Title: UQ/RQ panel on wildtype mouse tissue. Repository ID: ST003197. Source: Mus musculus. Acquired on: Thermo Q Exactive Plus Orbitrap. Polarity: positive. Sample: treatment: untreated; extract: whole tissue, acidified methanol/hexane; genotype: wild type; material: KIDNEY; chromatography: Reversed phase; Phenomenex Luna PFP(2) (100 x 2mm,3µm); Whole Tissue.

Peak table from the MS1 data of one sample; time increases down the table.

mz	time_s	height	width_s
816.706	2	2.6e4	1
785.599	2	1.6e4	2
902.592	2	2.0e4	1
813.551	3	3.5e4	1
738.511	4	1.6e4	3
600.511	4	1.6e4	1
878.582	4	1.8e4	9
770.519	5	1.8e4	2
600.512	7	1.6e4	1
770.522	7	1.6e4	1
933.544	8	1.6e4	12
931.521	8	2.1e4	23
785.599	8	1.7e4	6
770.537	9	1.6e4	2
705.588	9	1.8e4	5
835.603	10	1.7e4	2
840.558	10	2.0e4	5
738.516	10	1.8e4	6
747.511	10	1.7e4	17
770.554	11	1.6e4	2
785.599	12	1.6e4	2
783.571	13	1.6e4	14
770.544	14	1.7e4	2
770.523	15	1.8e4	1
600.510	15	1.7e4	3
840.548	16	1.5e4	2
770.558	16	1.7e4	1
933.543	17	1.6e4	12
600.512	17	1.6e4	2
862.650	17	2.1e4	12
880.586	18	1.6e4	2
835.623	18	1.8e4	2
816.699	18	2.7e4	1
902.591	19	1.9e4	2
770.559	19	1.8e4	2
705.590	19	1.7e4	5
816.712	20	2.5e4	3
738.526	20	2.1e4	9
785.601	20	1.5e4	1
880.588	21	1.9e4	3
813.664	22	4.2e4	2
796.536	22	1.8e4	2
840.562	22	1.7e4	8
902.597	23	2.1e4	1
770.560	23	2.0e4	4
816.699	23	2.9e4	3
738.536	23	2.3e4	4
815.548	23	1.8e4	8
808.516	23	1.8e4	1
785.582	24	1.6e4	2
840.548	25	1.5e4	1
815.522	25	2.3e4	2
809.587	26	1.6e4	5
886.546	26	2.1e4	9
913.572	26	1.7e4	28
835.602	26	1.7e4	1
931.532	27	1.9e4	2
832.243	27	2.1e4	9
816.697	27	3.6e4	2
807.581	28	2.0e4	4
802.684	28	2.1e4	1
933.542	28	2.0e4	2
890.584	28	3.3e4	8
864.560	28	1.9e4	1
954.788	28	3.2e4	4
838.633	28	3.4e4	1
785.602	28	3.2e4	5
809.605	28	2.6e4	1
705.593	28	2.3e4	6
747.502	28	2.1e4	3
903.575	28	1.6e4	13
679.480	28	1.6e4	2
862.643	29	5.6e4	3
816.712	29	4.9e4	4
722.506	29	4.4e4	4
796.534	29	3.6e4	5
902.758	29	2.9e4	3
817.450	29	2.8e4	2
644.498	29	2.6e4	4
709.509	29	2.4e4	3
824.618	29	2.2e4	2
610.624	29	2.1e4	2
735.572	29	2.0e4	5
842.557	29	1.9e4	1
674.509	29	1.9e4	4
642.516	29	1.9e4	3
720.559	29	1.8e4	4
832.605	29	1.5e4	2
800.623	29	5.4e4	4
808.576	29	5.4e4	3
801.699	29	4.8e4	5
838.552	29	4.5e4	3
780.559	29	3.9e4	3
730.546	29	3.7e4	4
783.582	29	2.8e4	4
692.526	29	2.7e4	4
863.625	29	2.7e4	2
955.790	29	2.0e4	3
792.859	29	1.9e4	3
886.758	29	1.9e4	2
877.559	29	1.7e4	4
901.749	29	1.7e4	2
658.506	29	1.6e4	2
702.539	29	5.1e4	4
801.676	29	4.0e4	1
620.439	29	3.9e4	4
634.451	29	3.5e4	4
817.461	29	3.2e4	1
678.479	29	3.1e4	4
688.519	29	2.7e4	3
745.555	29	1.9e4	3
613.518	29	1.8e4	4
930.597	29	1.7e4	3
818.592	29	3.3e4	5
878.578	29	2.7e4	19
792.250	29	2.1e4	2
672.526	29	2.0e4	4
846.620	29	1.9e4	3
652.413	29	1.8e4	1
609.524	29	1.8e4	5
608.387	29	2.3e4	1
854.585	29	1.6e4	1
813.537	29	5.0e4	10
830.502	29	2.0e4	6
808.514	30	2.9e4	3
880.601	30	2.3e4	6
858.517	30	1.8e4	5
931.519	30	2.2e4	2
860.529	30	1.6e4	12
705.586	30	2.0e4	3
816.698	31	2.8e4	2
808.569	32	2.6e4	2
783.571	32	1.6e4	2
796.547	32	1.6e4	1
784.581	36	1.7e4	2
931.522	37	1.9e4	15
818.573	37	2.0e4	3
942.483	37	2.2e4	9
806.580	38	2.1e4	9
626.523	38	2.2e4	39
816.699	38	2.9e4	7
808.572	38	2.3e4	2
722.505	38	2.2e4	5
902.592	38	2.0e4	3
862.649	38	1.9e4	1
717.527	38	2.4e4	8
835.620	38	2.0e4	3
796.543	38	1.9e4	6
784.602	38	3.2e4	10
755.544	38	2.7e4	23
840.541	38	1.6e4	1
692.522	39	1.8e4	4
678.475	39	1.8e4	4
771.560	39	1.7e4	4
930.599	39	1.6e4	6
815.704	39	5.0e4	10
880.606	39	1.9e4	2
753.561	39	2.7e4	16
862.655	39	2.0e4	1
701.533	39	3.5e4	32
813.651	39	5.2e4	3
778.557	39	1.7e4	8
716.526	39	5.1e4	35
730.547	40	1.9e4	4
813.661	40	4.5e4	6
741.528	40	4.4e4	45
838.532	40	3.9e4	8
616.464	40	3.8e4	2
801.698	40	2.8e4	15
929.778	40	1.9e4	117
902.572	40	2.4e4	3
832.243	40	2.2e4	48
704.584	40	4.2e4	11
815.541	41	2.8e4	2
860.527	41	1.5e4	12
765.529	41	3.5e4	37
674.507	42	2.6e4	3
796.553	42	1.9e4	5
815.526	42	3.4e4	4
840.549	43	2.0e4	6
818.576	43	1.6e4	1
784.581	43	2.6e4	1
943.491	43	1.6e4	10
928.588	43	5.3e4	23
907.615	43	4.3e4	204
732.548	43	2.1e4	3
600.495	43	1.6e4	5
630.553	43	4.8e4	21
876.551	43	3.5e4	24
785.603	43	1.5e4	1
929.586	44	2.8e4	24
902.574	44	2.6e4	10
878.579	44	2.2e4	10
880.601	44	3.1e4	10
600.512	44	1.8e4	1
816.713	44	2.1e4	1
862.650	45	2.2e4	13
762.565	45	5.1e4	2
926.518	45	2.6e4	42
930.616	45	1.9e4	2
815.525	45	3.7e4	2
734.570	45	2.5e4	19
833.441	45	2.4e4	3
830.504	45	3.0e4	36
930.598	45	1.6e4	23
784.581	46	2.9e4	54
813.657	46	4.5e4	1
838.553	46	2.8e4	4
858.524	46	1.7e4	9
782.578	46	3.3e4	62
808.572	46	2.5e4	6
815.541	47	5.0e4	4
730.547	47	2.2e4	26
933.533	48	1.7e4	2
728.552	48	1.9e4	5
835.604	48	1.6e4	5
815.696	48	5.3e4	12
722.507	49	2.4e4	36
813.659	49	4.9e4	16
834.617	50	3.6e4	17
850.621	50	1.7e4	2
838.552	50	3.0e4	2
704.577	50	2.7e4	2
806.588	51	3.5e4	5
800.621	51	2.6e4	15
840.549	51	2.8e4	6
878.575	52	1.8e4	6
772.522	53	3.0e4	21
704.586	53	3.7e4	41
789.473	53	3.8e4	1
688.566	53	1.7e4	2
809.497	54	1.9e4	1
877.552	54	1.5e4	5
858.517	54	1.9e4	7
886.546	54	1.6e4	23
858.532	54	1.9e4	2
739.549	54	3.2e4	51
806.564	54	1.8e4	1
709.506	55	2.3e4	5
840.545	55	2.1e4	4
674.506	55	5.1e4	2
728.553	55	1.9e4	27
839.555	56	1.6e4	2
815.528	56	4.1e4	3
931.524	56	2.2e4	21
820.595	56	2.0e4	1
631.476	56	1.9e4	2
665.465	56	2.9e4	3
773.504	56	1.9e4	1
858.532	56	1.8e4	2
630.461	57	3.7e4	2
820.604	57	1.9e4	1
809.518	57	1.8e4	15
783.570	57	1.8e4	50
860.523	57	1.6e4	17
815.538	58	4.6e4	6
858.520	58	1.6e4	2
772.532	58	2.3e4	3
815.703	59	4.4e4	3
796.552	59	1.8e4	5
732.546	60	3.0e4	4
815.692	60	5.3e4	2
902.573	60	2.3e4	9
762.557	61	5.0e4	8
834.596	61	2.7e4	2
778.561	61	2.1e4	5
688.521	61	4.5e4	3
838.529	61	3.8e4	18
859.542	61	2.0e4	2
763.564	61	1.9e4	1
858.529	62	1.9e4	2
819.576	62	1.6e4	40
838.550	62	2.9e4	1
835.603	62	1.7e4	26
957.528	62	1.6e4	7
859.536	62	2.6e4	7
816.699	62	2.5e4	2
942.485	62	1.9e4	43
816.547	62	1.8e4	42
834.619	63	4.1e4	14
902.572	63	2.2e4	4
645.499	63	1.5e4	3
838.528	63	3.5e4	3
644.495	63	4.9e4	3
880.602	63	2.4e4	18
876.541	64	2.6e4	12
902.601	64	1.8e4	1
780.556	64	2.2e4	60
840.543	64	2.6e4	12
864.580	64	1.6e4	5
838.551	65	3.4e4	3
600.467	65	3.7e4	3
818.582	65	2.8e4	44
601.514	65	2.7e4	2
806.491	66	3.3e4	2
815.531	66	4.0e4	14
692.525	66	2.2e4	30
854.579	66	1.5e4	1
746.569	66	1.8e4	4
880.582	67	1.6e4	3
763.567	67	1.9e4	8
822.466	67	2.1e4	8
886.545	67	1.9e4	15
902.572	67	2.2e4	12
796.559	67	1.9e4	7
834.594	68	2.5e4	1
885.548	68	2.4e4	31
772.545	68	2.7e4	7
702.541	68	3.2e4	13
762.561	68	4.6e4	2
834.619	68	3.2e4	5
858.533	69	2.4e4	9
931.522	69	1.8e4	3
772.560	70	2.5e4	1
890.598	70	2.3e4	3
762.571	70	3.7e4	2
658.509	71	2.6e4	3
838.526	71	3.7e4	5
806.512	71	3.3e4	13
890.590	71	2.7e4	43
692.524	71	2.1e4	20
806.491	71	4.1e4	1
762.571	71	3.9e4	4
856.523	72	2.0e4	10
816.710	72	2.3e4	2
840.558	72	2.0e4	3
653.545	72	3.0e4	131
614.484	73	2.6e4	3
809.495	73	2.2e4	2
834.595	74	2.9e4	2
838.527	74	4.1e4	3
796.557	74	1.9e4	7
806.490	75	4.2e4	5
886.558	75	1.6e4	1
853.516	75	2.0e4	21
720.548	76	3.0e4	59
880.604	76	2.0e4	2
869.485	76	1.6e4	9
816.701	76	2.7e4	2
876.531	76	1.7e4	1
816.712	76	2.5e4	5
806.511	77	3.5e4	1
876.544	77	1.8e4	1
763.571	77	1.8e4	12
858.536	77	2.3e4	4
886.545	77	1.8e4	7
835.620	78	1.7e4	2
885.546	78	2.5e4	33
876.533	78	1.8e4	2
772.558	78	3.5e4	4
806.512	79	4.0e4	1
838.548	79	3.6e4	1
709.515	79	1.7e4	2
854.567	79	1.6e4	11
838.525	79	4.2e4	3
834.618	79	3.6e4	5
832.245	79	2.4e4	20
762.577	79	3.8e4	5
830.519	79	2.3e4	2
858.534	80	2.9e4	5
815.525	80	3.3e4	4
834.594	80	2.9e4	6
880.603	80	2.1e4	2
878.571	80	1.6e4	9
856.521	81	2.8e4	16
884.529	81	2.2e4	15
809.519	81	1.7e4	4
902.574	81	2.0e4	2
772.559	81	3.2e4	4
869.472	82	2.0e4	5
816.712	82	2.8e4	1
809.496	83	2.3e4	8
815.539	83	3.4e4	2
816.697	83	2.6e4	1
838.526	83	4.3e4	3
876.541	83	2.0e4	5
813.671	83	4.3e4	2
830.513	83	2.7e4	7
902.594	83	2.1e4	2
813.666	84	4.5e4	5
762.596	84	3.8e4	3
886.544	84	1.5e4	9
931.524	84	1.9e4	5
823.478	84	1.7e4	22
857.526	84	1.9e4	38
854.566	84	1.5e4	8
840.538	85	2.3e4	15
858.536	85	2.6e4	4
862.648	85	2.4e4	31
876.527	85	1.6e4	1
809.519	86	1.8e4	2
835.602	86	1.7e4	3
931.533	86	1.6e4	4
672.525	86	2.0e4	10
902.572	86	1.9e4	3
762.598	86	3.6e4	2
834.594	86	2.8e4	4
840.555	86	2.0e4	1
838.522	87	3.7e4	2
815.525	87	3.1e4	5
